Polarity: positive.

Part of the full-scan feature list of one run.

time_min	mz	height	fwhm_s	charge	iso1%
15.39	630.485	3.8e1	8	-	-
15.39	429.323	3.8e1	4	-	-
15.39	607.611	3.8e1	3	-	-
15.39	663.470	3.8e1	8	-	-
15.39	744.571	3.2e1	3	-	-
15.39	434.379	3.0e1	4	-	-
15.40	411.356	5.4e1	5	-	-
15.40	632.615	5.2e1	6	-	-
15.40	644.608	4.9e1	5	-	-
15.40	513.421	4.4e1	7	-	-
15.41	558.505	8.4e1	11	-	-
15.41	636.644	6.4e1	18	-	-
15.41	467.433	6.0e1	4	-	-
15.41	436.392	5.5e1	7	-	-
15.41	419.335	4.5e1	9	-	-
15.41	302.906	3.4e1	5	-	-
15.41	678.264	3.1e1	5	-	-
15.42	223.991	1.2e2	41	-	-
15.42	658.520	1.1e2	8	-	-
15.42	566.572	9.4e1	8	-	-
15.42	598.513	7.1e1	8	-	-
15.42	408.364	6.3e1	12	-	-
15.42	491.433	6.1e1	16	-	-
15.42	559.498	5.5e1	9	-	-
15.42	646.626	5.3e1	12	-	-
15.42	456.460	4.9e1	5	1	44
15.42	433.348	4.3e1	9	-	-
15.42	471.474	4.3e1	4	-	-
15.42	583.610	3.0e1	4	-	-
15.42	270.283	2.9e1	7	-	-
15.42	464.421	7.4e1	16	-	-
15.42	493.455	7.2e1	17	-	-
15.42	422.372	7.1e1	30	-	-
15.42	568.577	6.5e1	12	-	-
15.42	660.643	5.3e1	7	-	-
15.42	463.401	5.1e1	12	-	-
15.42	573.517	4.9e1	4	-	-
15.42	113.968	4.6e1	13	-	-
15.42	282.280	4.5e1	27	-	-
15.42	291.251	4.1e1	6	-	-
15.42	377.328	3.2e1	3	-	-
15.43	466.433	1.1e2	9	-	-
15.43	544.490	8.9e1	34	-	-
15.43	539.531	7.0e1	6	-	-
15.43	145.958	6.5e1	18	-	-
15.43	599.516	5.9e1	11	-	-
15.43	579.568	5.5e1	7	-	-
15.43	453.790	5.5e1	6	-	-
15.43	435.372	5.4e1	4	-	-
15.43	619.595	4.2e1	8	-	-
15.43	645.608	4.1e1	4	-	-
15.43	510.406	3.5e1	5	-	-
15.43	489.342	3.5e1	4	-	-
15.43	368.310	3.3e1	5	-	-
15.43	395.343	3.2e1	9	-	-
15.44	456.455	6.3e1	19	-	-
15.44	593.590	5.8e1	11	-	-
15.44	449.383	5.8e1	17	-	-
15.44	501.406	4.9e1	3	-	-
15.45	484.490	8.9e1	20	-	-
15.45	554.561	8.1e1	8	-	-
15.45	620.617	7.8e1	10	-	-
15.45	563.536	7.7e1	10	-	-
15.45	581.585	5.3e1	7	-	-
15.45	415.304	4.8e1	8	-	-
15.45	461.382	4.8e1	8	-	-
15.45	617.585	4.2e1	5	-	-
15.45	100.960	3.1e1	11	-	-
15.46	452.409	1.0e2	17	-	-
15.46	515.429	6.5e1	11	-	-
15.46	554.462	6.4e1	9	-	-
15.46	425.371	5.3e1	5	-	-
15.46	380.338	5.3e1	4	-	-
15.46	462.405	4.8e1	3	-	-
15.46	409.359	4.6e1	5	-	-
15.46	641.554	4.4e1	4	-	-
15.46	434.365	3.8e1	6	-	-
15.47	453.411	6.0e1	9	-	-
15.47	425.378	5.1e1	4	-	-
15.47	595.600	4.2e1	5	-	-
15.47	680.628	3.6e1	5	-	-
15.47	690.681	3.5e1	8	-	-
15.47	443.341	6.3e1	6	-	-
15.47	591.574	5.9e1	7	-	-
15.47	554.449	5.4e1	5	-	-
15.47	442.444	4.1e1	4	-	-
15.47	658.646	4.0e1	8	1	60
15.47	427.387	3.9e1	5	-	-
15.47	744.594	3.6e1	5	-	-
15.47	654.598	3.3e1	3	-	-
15.48	540.553	8.5e1	13	-	-
15.48	636.635	8.1e1	8	-	-
15.48	481.452	7.3e1	12	-	-
15.48	624.643	5.9e1	5	-	-
15.48	149.026	5.3e1	64	-	-
15.48	499.406	5.2e1	8	-	-
15.48	457.354	5.0e1	11	-	-
15.48	700.577	4.7e1	4	-	-
15.48	577.403	4.0e1	3	-	-
15.48	678.258	3.3e1	7	-	-
15.49	557.468	6.4e1	7	-	-
15.49	483.468	6.0e1	3	-	-
15.49	473.382	4.8e1	4	-	-
15.49	674.667	4.0e1	4	-	-
15.49	469.457	3.5e1	4	-	-
15.49	420.358	3.2e1	4	-	-
15.49	327.266	3.0e1	6	-	-
15.49	804.619	3.0e1	4	-	-
15.50	618.598	8.4e1	26	-	-
15.50	533.488	7.9e1	20	-	-
15.50	571.480	7.7e1	3	-	-
15.50	616.580	6.7e1	11	-	-
15.50	475.398	6.6e1	6	-	-
15.50	577.548	6.2e1	15	-	-
15.50	450.401	6.0e1	12	-	-
15.50	453.418	5.9e1	3	-	-
15.50	603.571	5.6e1	7	-	-
15.50	415.310	3.6e1	5	-	-
15.50	528.551	3.4e1	5	-	-
15.50	102.090	3.2e1	4	-	-
15.50	149.956	3.0e1	5	-	-
15.51	606.605	1.1e2	9	-	-
15.51	604.579	1.0e2	11	-	-
15.51	401.290	8.3e1	7	1	35
15.51	391.298	6.1e1	12	-	-
15.51	601.538	5.6e1	6	-	-
15.51	559.506	5.5e1	13	-	-
15.51	473.370	5.2e1	6	-	-
15.51	433.356	4.6e1	3	-	-
15.51	716.551	4.5e1	8	-	-
15.51	409.354	4.2e1	5	-	-
15.51	363.292	4.1e1	5	-	-
15.51	514.539	3.9e1	3	-	-
15.51	336.300	3.7e1	15	-	-
15.51	747.571	3.7e1	6	-	-
15.52	271.278	1.0e2	8	-	-
15.52	445.330	8.5e1	10	-	-
15.52	448.384	4.9e1	9	-	-
15.52	619.609	3.9e1	5	-	-
15.52	485.492	3.9e1	21	-	-
15.52	244.889	2.9e1	4	-	-
15.53	466.431	1.2e2	27	-	-
15.53	468.457	1.1e2	3	-	-
15.53	487.388	6.1e1	17	-	-
15.53	453.792	4.9e1	14	-	-
15.53	678.689	4.1e1	5	-	-
15.53	596.504	3.7e1	4	-	-
15.53	555.574	3.4e1	4	-	-
15.53	715.210	3.4e1	19	-	-
15.53	256.915	3.2e1	18	-	-
15.53	395.349	2.9e1	4	-	-
15.53	537.522	1.0e2	12	-	-
15.53	702.549	9.5e1	15	-	-
15.53	521.484	9.4e1	10	-	-
15.53	454.377	9.4e1	5	-	-
15.53	553.552	6.9e1	5	-	-
15.53	615.490	6.2e1	11	-	-
15.53	716.562	5.7e1	4	-	-
15.53	463.407	5.4e1	9	-	-
15.53	426.406	5.2e1	5	-	-
15.53	541.450	5.0e1	9	-	-
15.53	575.420	4.3e1	3	-	-
15.53	444.343	3.4e1	8	-	-
15.53	500.519	3.4e1	6	-	-
15.54	492.457	1.2e2	25	-	-
15.54	518.474	1.2e2	57	-	-
15.54	471.370	5.2e1	3	-	-
15.54	494.811	4.6e1	11	-	-
15.55	479.436	8.0e1	17	-	-
15.55	542.575	3.5e1	4	-	-
15.56	586.536	8.4e1	3	-	-
15.56	411.362	5.9e1	10	-	-
15.56	630.604	5.7e1	6	-	-
15.56	595.606	5.1e1	4	-	-
15.56	513.517	4.5e1	10	-	-
15.56	527.537	4.2e1	3	-	-
15.56	644.500	4.1e1	6	-	-
15.56	434.373	4.1e1	5	-	-
15.56	174.965	3.3e1	6	-	-
15.57	498.404	9.6e1	26	-	-
15.57	396.340	8.2e1	16	-	-
15.57	596.609	7.1e1	11	-	-
15.57	513.427	6.3e1	6	-	-
15.57	450.413	4.8e1	4	-	-
15.57	514.441	4.4e1	5	-	-
15.57	702.700	2.9e1	7	-	-
15.58	556.467	1.2e2	4	-	-
15.58	558.503	1.0e2	6	-	-
15.58	602.567	8.9e1	12	-	-
15.58	603.568	6.2e1	12	-	-
15.58	441.353	5.6e1	6	-	-
15.58	541.550	5.1e1	12	-	-
15.58	457.345	4.0e1	4	-	-
15.58	395.343	3.6e1	5	-	-
15.58	535.500	1.0e2	20	-	-
15.58	526.540	8.9e1	16	-	-
15.58	470.471	7.2e1	38	-	-
15.58	453.412	7.0e1	4	-	-
15.58	460.388	5.3e1	14	-	-
15.58	555.455	4.8e1	8	-	-
15.58	619.450	4.4e1	6	-	-
15.58	790.606	4.4e1	5	-	-
15.58	412.386	3.7e1	4	-	-
15.58	354.297	3.4e1	7	-	-
15.59	523.498	1.0e2	5	-	-
15.59	504.457	8.9e1	22	-	-
15.59	543.456	7.2e1	16	-	-
15.59	648.632	6.7e1	5	-	-
15.59	435.370	6.5e1	22	-	-
15.59	660.641	6.0e1	6	-	-
15.59	409.358	5.1e1	9	-	-
15.59	474.402	4.6e1	14	-	-
15.59	569.479	4.4e1	4	-	-
15.59	630.492	4.0e1	9	-	-
15.59	485.499	3.8e1	8	-	-
15.59	672.646	3.7e1	5	-	-
15.59	102.086	3.6e1	4	-	-
15.59	286.907	3.6e1	4	-	-
15.60	604.586	1.0e2	2	-	-
15.60	423.354	7.9e1	7	-	-
15.60	291.256	4.9e1	30	-	-
15.60	245.884	4.5e1	10	-	-
15.60	621.631	4.4e1	4	-	-
15.61	186.983	1.2e2	22	-	-
15.61	490.436	8.2e1	19	-	-
15.61	519.476	7.1e1	8	-	-
15.61	476.423	6.5e1	11	-	-
15.61	499.405	5.9e1	4	-	-
15.61	448.390	4.9e1	6	-	-
15.61	351.276	3.9e1	7	-	-
15.62	521.488	1.0e2	13	-	-
15.62	438.386	1.0e2	16	-	-
15.62	558.511	9.8e1	4	-	-
15.62	497.481	8.7e1	10	-	-
15.62	618.596	8.2e1	5	-	-
15.62	557.466	7.0e1	3	-	-
15.62	589.547	6.7e1	3	-	-
15.62	624.639	6.2e1	7	-	-
15.62	515.420	5.9e1	6	-	-
15.62	644.625	5.2e1	5	-	-
15.62	469.457	5.0e1	6	-	-
15.62	384.350	3.9e1	4	-	-
15.63	565.559	9.0e1	3	-	-
15.63	461.376	5.1e1	3	-	-
15.63	582.499	4.3e1	6	-	-
15.63	156.994	3.3e1	11	-	-
15.64	485.392	1.0e2	18	-	-
15.64	465.410	8.4e1	6	-	-
15.64	646.624	6.3e1	9	-	-
15.64	456.450	6.1e1	4	-	-
15.64	407.347	6.1e1	4	-	-
15.64	581.590	5.6e1	3	-	-
15.64	638.659	4.9e1	8	-	-
15.64	158.969	4.7e1	6	-	-
15.64	678.275	3.4e1	3	-	-
15.64	402.297	3.4e1	4	-	-
15.64	431.329	3.2e1	5	-	-
15.64	594.600	1.1e2	11	-	-
15.64	527.434	7.3e1	25	-	-
15.64	698.627	5.2e1	10	-	-
15.64	471.369	4.2e1	5	-	-
15.64	658.646	4.0e1	6	-	-
15.64	420.350	3.4e1	6	-	-
15.65	542.446	1.1e2	8	-	-
15.65	628.541	9.2e1	4	-	-
15.65	512.413	8.5e1	7	-	-
15.65	426.399	3.9e1	6	-	-
15.65	371.284	3.8e1	6	-	-
15.65	457.354	3.8e1	6	-	-
15.65	678.696	3.3e1	4	-	-
15.65	760.594	3.2e1	11	-	-
15.66	658.523	1.1e2	13	-	-
15.66	530.464	8.2e1	6	-	-
15.66	640.573	6.8e1	4	-	-
15.66	502.431	6.4e1	17	-	-
15.66	411.357	5.9e1	6	-	-
15.66	145.956	4.7e1	5	-	-
15.66	102.092	3.9e1	9	-	-
15.66	174.962	2.9e1	6	-	-
15.67	530.471	8.4e1	4	-	-
15.67	468.456	8.0e1	4	-	-
15.67	489.412	7.3e1	5	-	-
15.67	459.352	6.8e1	3	-	-
15.67	619.604	5.7e1	6	-	-
15.67	273.172	5.1e1	22	-	-
15.67	486.389	4.4e1	7	-	-
15.67	627.578	3.8e1	3	-	-
15.67	675.654	3.4e1	8	-	-
15.68	537.525	1.2e2	10	-	-
15.68	556.456	9.8e1	3	-	-
15.68	615.507	7.6e1	3	-	-
15.68	423.362	7.2e1	4	-	-
15.68	630.592	6.9e1	8	-	-
15.68	527.542	6.0e1	5	-	-
15.68	460.378	5.2e1	7	-	-
15.68	149.028	4.9e1	9	-	-
15.69	585.502	8.2e1	5	-	-
15.69	610.632	7.7e1	12	-	-
15.69	559.500	7.2e1	5	-	-
15.69	450.407	6.5e1	7	-	-
15.69	448.386	5.6e1	3	-	-
15.69	647.644	3.9e1	3	-	-
15.69	659.528	7.7e1	8	-	-
15.69	384.353	6.0e1	6	-	-
15.69	449.389	5.7e1	6	-	-
15.69	700.561	4.2e1	6	-	-
15.69	412.377	3.5e1	5	-	-
15.70	604.578	1.0e2	3	1	60
15.70	478.437	8.9e1	43	-	-
15.70	632.621	8.6e1	8	-	-
15.70	702.545	8.4e1	12	-	-
15.70	511.500	8.2e1	4	-	-
15.70	593.591	7.0e1	3	-	-
15.70	481.449	6.6e1	6	-	-
15.70	513.416	6.1e1	4	-	-
15.70	635.633	5.2e1	4	-	-
15.70	513.524	4.4e1	4	-	-
15.70	426.406	3.9e1	3	-	-
15.71	492.454	1.1e2	19	-	-
15.71	141.987	1.0e2	6	-	-
15.71	563.533	9.2e1	9	-	-
15.71	577.549	9.0e1	10	-	-
15.71	582.599	8.5e1	14	-	-
15.71	433.354	5.0e1	9	-	-
15.71	744.575	4.9e1	8	-	-
15.71	407.343	4.8e1	9	-	-
15.71	597.502	4.4e1	5	-	-
15.71	717.553	3.6e1	5	-	-
15.71	631.612	3.6e1	5	-	-
15.71	485.498	3.3e1	2	-	-
15.71	730.575	3.3e1	5	-	-
15.72	674.662	6.7e1	6	-	-
15.72	447.368	6.5e1	6	-	-
15.72	313.246	4.4e1	4	-	-
15.72	499.511	4.3e1	12	-	-
15.72	406.347	3.8e1	7	-	-
15.72	927.267	3.7e1	4	-	-
15.72	353.290	3.5e1	4	-	-
15.72	432.353	3.5e1	7	-	-
15.73	452.404	9.3e1	5	-	-
15.73	525.517	8.8e1	11	-	-
15.73	380.330	8.7e1	24	-	-
15.73	335.279	7.2e1	4	-	-
15.73	421.353	7.1e1	23	-	-
15.73	503.435	7.0e1	6	-	-
15.73	621.617	6.5e1	9	-	-
15.73	673.577	6.3e1	8	-	-
15.73	473.376	6.2e1	8	-	-
15.73	609.614	6.1e1	6	-	-
15.73	555.467	5.5e1	4	-	-
15.73	286.905	4.4e1	5	-	-
15.73	406.339	4.3e1	6	-	-
15.73	660.511	4.3e1	7	-	-
15.73	302.905	4.0e1	4	-	-
15.74	532.494	1.2e2	5	-	-
15.74	512.521	1.2e2	44	-	-
15.74	616.585	8.7e1	5	-	-
15.74	471.373	5.8e1	5	-	-
15.74	688.675	4.6e1	7	-	-
15.75	554.570	1.2e2	4	1	41
15.75	589.554	7.1e1	4	-	-
15.75	684.605	6.5e1	8	-	-
15.75	621.632	5.7e1	4	-	-
15.75	583.606	4.3e1	10	-	-
15.75	542.562	4.1e1	6	-	-
15.75	663.650	4.1e1	4	-	-
15.75	141.962	9.9e1	27	-	-
15.75	485.393	8.8e1	6	-	-
15.75	437.382	6.9e1	16	-	-
15.75	616.458	5.2e1	4	-	-
15.75	273.167	5.1e1	5	-	-
15.75	556.581	4.9e1	4	-	-
15.75	527.536	4.6e1	5	-	-
15.76	526.541	1.1e2	8	-	-
15.76	438.390	1.1e2	10	-	-
15.76	462.400	7.5e1	9	-	-
15.76	531.466	7.4e1	5	-	-
15.76	146.984	5.9e1	41	-	-
15.76	707.497	3.2e1	7	-	-
15.77	523.497	1.1e2	11	-	-
15.77	445.330	1.1e2	13	-	-
15.77	558.502	1.0e2	11	-	-
15.77	396.342	9.0e1	13	-	-
15.77	484.497	7.9e1	7	-	-
15.77	422.375	7.0e1	4	-	-
15.77	514.429	5.7e1	6	-	-
15.77	652.674	5.1e1	4	-	-
15.77	377.315	5.1e1	4	-	-
15.77	674.671	5.1e1	5	-	-
15.77	541.559	4.8e1	5	-	-
15.77	555.469	4.6e1	5	-	-
15.77	434.370	4.5e1	10	-	-
15.78	498.408	1.1e2	11	-	-
15.78	511.507	9.1e1	6	-	-
15.78	612.533	8.2e1	4	-	-
15.78	467.433	7.8e1	15	-	-
15.78	481.453	7.7e1	6	-	-
15.78	662.666	6.2e1	5	-	-
15.78	515.433	5.7e1	6	-	-
15.78	623.628	5.2e1	7	-	-
